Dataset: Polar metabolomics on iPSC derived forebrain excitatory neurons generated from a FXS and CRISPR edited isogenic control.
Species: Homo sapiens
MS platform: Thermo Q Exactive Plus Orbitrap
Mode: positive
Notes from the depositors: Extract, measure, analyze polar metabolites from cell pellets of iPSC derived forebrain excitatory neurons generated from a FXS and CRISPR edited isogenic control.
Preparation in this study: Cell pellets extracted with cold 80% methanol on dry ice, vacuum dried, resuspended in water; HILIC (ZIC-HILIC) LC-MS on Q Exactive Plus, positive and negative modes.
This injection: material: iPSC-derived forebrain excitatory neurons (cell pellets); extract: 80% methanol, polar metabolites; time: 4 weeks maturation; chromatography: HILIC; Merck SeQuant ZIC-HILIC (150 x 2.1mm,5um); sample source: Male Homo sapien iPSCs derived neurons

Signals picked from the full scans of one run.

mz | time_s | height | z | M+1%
732.553 | 118 | 8.4e6 | 1 | 44
706.538 | 118 | 4.0e6 | 1 | 42
788.615 | 118 | 3.0e6 | 1 | 46
730.538 | 118 | 1.6e6 | 1 | 45
756.553 | 118 | 1.5e6 | 1 | 51
84.509 | 118 | 1.1e6 | - | -
300.199 | 118 | 9.6e5 | 2 | 32
430.243 | 118 | 4.1e5 | - | -
734.569 | 119 | 1.3e7 | 1 | 42
449.312 | 119 | 7.2e6 | 1 | 24
393.286 | 119 | 3.8e6 | 1 | 24
376.259 | 119 | 2.5e6 | 1 | 25
444.332 | 119 | 1.2e6 | 1 | 26
336.228 | 119 | 9.4e5 | 1 | 15
704.523 | 119 | 7.2e5 | 1 | 36
81.618 | 119 | 6.4e5 | - | -
378.212 | 119 | 5.6e5 | - | -
488.358 | 119 | 5.5e5 | 1 | 35
400.305 | 121 | 1.2e6 | 1 | 28
356.279 | 121 | 1.2e6 | 1 | 22
237.112 | 121 | 7.0e5 | - | -
754.537 | 121 | 6.0e5 | 1 | 52
295.190 | 121 | 5.1e5 | 1 | 27
105.070 | 122 | 5.1e6 | 1 | 9
432.238 | 122 | 4.8e6 | 1 | 30
121.065 | 122 | 2.0e6 | 1 | 8
281.102 | 122 | 7.4e5 | 1 | 17
330.227 | 122 | 6.8e5 | - | -
400.233 | 122 | 4.2e5 | - | -
387.180 | 124 | 3.4e7 | 1 | 23
404.206 | 124 | 1.1e7 | 1 | 24
104.107 | 124 | 3.6e6 | - | -
267.122 | 124 | 3.1e6 | 1 | 14
243.183 | 124 | 3.0e6 | 2 | 27
119.049 | 124 | 1.7e6 | 1 | 10
184.073 | 124 | 9.9e5 | - | -
91.055 | 124 | 9.6e5 | - | -
369.169 | 124 | 8.1e5 | 1 | 25
402.248 | 124 | 5.7e5 | - | -
265.107 | 124 | 5.3e5 | - | -
113.060 | 124 | 5.3e5 | - | -
219.138 | 125 | 2.6e6 | 1 | 17
520.509 | 125 | 2.6e6 | 1 | 40
530.324 | 125 | 2.1e6 | 1 | 37
123.081 | 125 | 1.5e6 | - | -
118.065 | 125 | 1.0e6 | - | -
97.065 | 125 | 8.4e5 | - | -
334.186 | 125 | 4.9e5 | - | -
318.191 | 125 | 4.4e5 | - | -
109.101 | 125 | 4.4e5 | - | -
195.138 | 125 | 4.2e5 | - | -
470.143 | 126 | 1.1e8 | 1 | 20
206.104 | 126 | 2.0e7 | 1 | 10
103.076 | 126 | 1.2e7 | - | -
136.062 | 126 | 6.4e6 | 1 | 7
265.047 | 126 | 4.5e6 | 1 | 11
703.574 | 126 | 3.1e6 | 1 | 47
316.212 | 126 | 3.1e6 | 1 | 24
283.117 | 126 | 2.6e6 | 1 | 21
763.602 | 126 | 1.1e6 | - | -
403.175 | 126 | 8.1e5 | 1 | 41
228.196 | 126 | 7.6e5 | - | -
165.091 | 126 | 6.1e5 | - | -
237.133 | 126 | 5.8e5 | - | -
95.086 | 126 | 5.7e5 | - | -
98.985 | 126 | 5.6e5 | - | -
420.201 | 126 | 5.4e5 | - | -
121.101 | 126 | 5.0e5 | - | -
147.065 | 126 | 4.9e5 | - | -
328.233 | 128 | 2.7e6 | 1 | 15
502.292 | 128 | 2.1e6 | 1 | 28
939.279 | 128 | 2.0e6 | 1 | 39
255.159 | 128 | 1.9e6 | 1 | 15
254.160 | 128 | 1.6e6 | - | -
298.186 | 128 | 1.2e6 | - | -
492.125 | 128 | 8.4e5 | 1 | 18
401.159 | 128 | 7.9e5 | 1 | 26
269.138 | 128 | 7.2e5 | - | -
731.606 | 128 | 7.2e5 | 1 | 58
111.081 | 128 | 6.9e5 | - | -
274.165 | 128 | 6.8e5 | - | -
272.186 | 128 | 5.2e5 | - | -
320.207 | 128 | 4.5e5 | - | -
327.159 | 128 | 4.2e5 | - | -
254.196 | 128 | 4.2e5 | - | -
284.206 | 129 | 1.9e8 | 1 | 14
267.180 | 129 | 1.5e7 | 1 | 14
305.136 | 129 | 2.0e6 | - | -
133.086 | 129 | 1.8e6 | - | -
312.238 | 129 | 9.8e5 | 1 | 14
261.110 | 129 | 8.9e5 | - | -
290.166 | 129 | 6.8e5 | - | -
524.371 | 129 | 4.4e5 | 1 | 35
240.180 | 131 | 3.0e8 | 1 | 11
223.154 | 131 | 8.4e7 | 1 | 11
103.076 | 131 | 2.5e7 | 1 | 6
147.102 | 131 | 1.2e7 | 1 | 9
268.212 | 131 | 4.4e6 | 1 | 13
245.136 | 131 | 2.1e6 | - | -
191.128 | 131 | 1.5e6 | - | -
241.178 | 131 | 1.1e6 | - | -
241.164 | 131 | 9.1e5 | - | -
544.339 | 131 | 4.7e5 | 1 | 38
279.093 | 132 | 3.1e6 | 1 | 21
520.340 | 132 | 1.0e6 | 1 | 23
177.112 | 132 | 7.4e5 | - | -
205.155 | 132 | 5.0e5 | - | -
522.356 | 132 | 5.0e5 | 1 | 43
548.540 | 134 | 8.0e5 | - | -
496.340 | 135 | 1.2e6 | 1 | 23
289.162 | 136 | 4.9e6 | - | -
123.081 | 136 | 1.7e6 | 1 | 9
115.076 | 136 | 5.0e5 | - | -
169.086 | 136 | 4.8e5 | - | -
253.164 | 138 | 5.0e6 | 1 | 10
270.191 | 138 | 3.3e6 | 1 | 13
177.127 | 138 | 1.6e6 | 1 | 13
275.146 | 138 | 6.7e5 | - | -
209.138 | 141 | 4.4e7 | 1 | 10
226.165 | 141 | 5.7e6 | 1 | 10
226.180 | 141 | 4.4e6 | 1 | 14
89.060 | 141 | 1.1e6 | - | -
130.086 | 141 | 5.3e5 | - | -
231.120 | 142 | 2.3e6 | 1 | 11
244.191 | 142 | 1.7e6 | 1 | 14
163.112 | 142 | 5.3e5 | - | -
174.112 | 142 | 4.2e5 | - | -
165.031 | 144 | 1.9e6 | - | -
417.154 | 144 | 4.8e5 | 1 | 26
309.147 | 144 | 4.7e5 | - | -
216.196 | 144 | 4.5e5 | - | -
388.254 | 144 | 4.4e5 | - | -
104.107 | 145 | 9.8e6 | - | -
86.097 | 145 | 8.9e6 | 1 | 6
165.112 | 145 | 1.5e6 | 1 | 8
344.228 | 145 | 5.4e5 | - | -
73.077 | 148 | 7.4e5 | - | -
283.175 | 148 | 5.7e5 | - | -
354.202 | 148 | 5.3e5 | - | -
300.201 | 148 | 4.2e5 | - | -
104.107 | 149 | 1.3e7 | - | -
86.097 | 149 | 7.7e6 | 1 | 7
302.196 | 149 | 1.7e6 | 1 | 16
239.149 | 149 | 1.5e6 | 1 | 10
192.159 | 149 | 1.4e6 | 1 | 9
280.154 | 149 | 6.3e5 | - | -
239.139 | 151 | 1.0e6 | - | -
307.115 | 151 | 4.8e5 | 1 | 18
195.123 | 154 | 2.5e6 | 1 | 9
115.095 | 154 | 1.7e6 | 1 | 5
174.149 | 154 | 6.3e5 | 1 | 14
120.102 | 154 | 4.9e5 | - | -
105.111 | 155 | 8.9e5 | - | -
114.092 | 158 | 4.6e7 | 1 | 0
115.095 | 158 | 2.9e6 | 1 | 3
217.104 | 158 | 4.6e5 | - | -
400.101 | 159 | 6.7e6 | 1 | 15
116.071 | 161 | 1.0e6 | - | -
73.077 | 162 | 1.1e6 | - | -
181.026 | 162 | 1.0e6 | 1 | 6
104.107 | 165 | 1.2e7 | 1 | 6
112.087 | 165 | 8.0e5 | - | -
338.145 | 167 | 1.4e6 | - | -
104.107 | 168 | 1.4e7 | 1 | 6
86.097 | 168 | 6.3e6 | - | -
73.077 | 168 | 1.1e6 | - | -
90.092 | 168 | 9.2e5 | - | -
130.123 | 168 | 5.1e5 | 1 | 12
332.331 | 170 | 6.1e5 | 1 | 25
242.284 | 171 | 7.1e5 | 1 | 19
151.096 | 172 | 1.1e6 | 1 | 7
224.114 | 181 | 5.8e6 | 1 | 10
154.072 | 183 | 7.1e5 | 1 | 7
104.107 | 185 | 1.2e7 | - | -
74.097 | 185 | 4.2e6 | - | -
73.077 | 185 | 1.3e6 | - | -
120.102 | 188 | 6.8e5 | - | -
171.149 | 191 | 2.1e6 | - | -
202.180 | 193 | 1.6e6 | 1 | 12
83.061 | 193 | 5.0e5 | - | -
123.055 | 194 | 5.6e6 | 1 | 9
73.077 | 200 | 1.4e6 | - | -
90.092 | 200 | 1.0e6 | - | -
95.061 | 200 | 6.6e5 | - | -
72.081 | 200 | 5.4e5 | - | -
127.123 | 200 | 4.6e5 | - | -
250.107 | 200 | 4.3e5 | - | -
104.107 | 203 | 7.9e6 | - | -
116.071 | 203 | 1.0e6 | - | -
216.123 | 206 | 1.4e6 | - | -
73.077 | 209 | 1.3e6 | - | -
74.097 | 210 | 4.6e6 | - | -
72.081 | 210 | 5.6e5 | - | -
73.077 | 213 | 1.4e6 | - | -
439.327 | 213 | 4.2e5 | - | -
178.123 | 214 | 2.5e7 | 1 | 12
246.170 | 214 | 1.6e6 | 1 | 12
116.071 | 214 | 8.7e5 | - | -
120.102 | 214 | 7.7e5 | - | -
86.097 | 217 | 4.8e6 | - | -
